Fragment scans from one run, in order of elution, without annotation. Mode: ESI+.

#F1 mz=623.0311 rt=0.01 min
- 331.951 (12)
- 333.953 (10)
- 393.971 (20)
- 415.972 (19)
- 455.989 (17)
- 475.996 (15)
- 477.988 (35)
- 540.005 (71)
- 558.018 (21)
- 623.034 (100)

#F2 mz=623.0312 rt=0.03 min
- 289.941 (15)
- 351.960 (18)
- 393.970 (18)
- 455.993 (18)
- 475.991 (26)
- 477.989 (59)
- 540.005 (100)
- 541.015 (19)
- 558.013 (36)
- 623.031 (76)

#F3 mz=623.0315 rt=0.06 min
- 393.970 (18)
- 413.978 (14)
- 415.971 (19)
- 455.988 (13)
- 475.995 (21)
- 477.989 (36)
- 540.007 (100)
- 541.001 (23)
- 558.019 (36)
- 623.032 (100)

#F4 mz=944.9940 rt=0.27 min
- 643.986 (13)
- 944.989 (100)

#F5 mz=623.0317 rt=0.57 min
- 353.957 (13)
- 393.972 (18)
- 413.976 (23)
- 415.974 (21)
- 455.991 (18)
- 475.996 (20)
- 477.990 (48)
- 540.007 (100)
- 558.014 (37)
- 623.027 (91)

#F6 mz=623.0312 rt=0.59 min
- 329.957 (13)
- 393.971 (17)
- 415.974 (24)
- 455.989 (18)
- 475.997 (14)
- 477.991 (43)
- 540.005 (100)
- 541.009 (21)
- 558.017 (28)
- 623.030 (83)

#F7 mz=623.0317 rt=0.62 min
- 351.957 (13)
- 393.970 (19)
- 415.975 (16)
- 455.986 (17)
- 475.992 (21)
- 477.993 (24)
- 540.007 (100)
- 541.008 (16)
- 558.015 (28)
- 623.031 (95)

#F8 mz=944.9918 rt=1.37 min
- 609.047 (28)
- 644.017 (32)
- 646.006 (39)
- 701.756 (33)
- 754.732 (36)
- 755.830 (55)
- 827.561 (41)
- 895.772 (48)
- 938.512 (34)
- 944.997 (100)

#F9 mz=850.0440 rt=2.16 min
- 184.989 (16)
- 235.092 (12)
- 527.051 (13)
- 540.802 (11)
- 563.404 (10)
- 644.052 (11)
- 807.998 (100)
- 809.003 (28)
- 809.131 (11)
- 810.004 (11)

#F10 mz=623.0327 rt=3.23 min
- 125.990 (11)
- 331.950 (13)
- 393.969 (17)
- 415.975 (28)
- 455.986 (11)
- 475.994 (40)
- 477.985 (23)
- 540.006 (77)
- 558.017 (30)
- 623.030 (100)

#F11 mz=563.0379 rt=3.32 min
- 92.047 (5)
- 156.011 (7)
- 199.960 (4)
- 271.031 (9)
- 293.014 (100)
- 294.015 (22)
- 295.010 (14)
- 311.023 (7)

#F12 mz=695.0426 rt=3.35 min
- 156.012 (21)
- 271.032 (100)
- 271.086 (9)
- 273.030 (11)
- 579.009 (16)
- 582.982 (12)
- 597.017 (37)
- 598.013 (12)
- 599.005 (16)
- 601.000 (11)

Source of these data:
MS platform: maXis
Preparation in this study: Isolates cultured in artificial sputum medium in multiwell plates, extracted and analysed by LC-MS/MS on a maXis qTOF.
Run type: pooled QC
Project: CF Strains ASM Media
MassIVE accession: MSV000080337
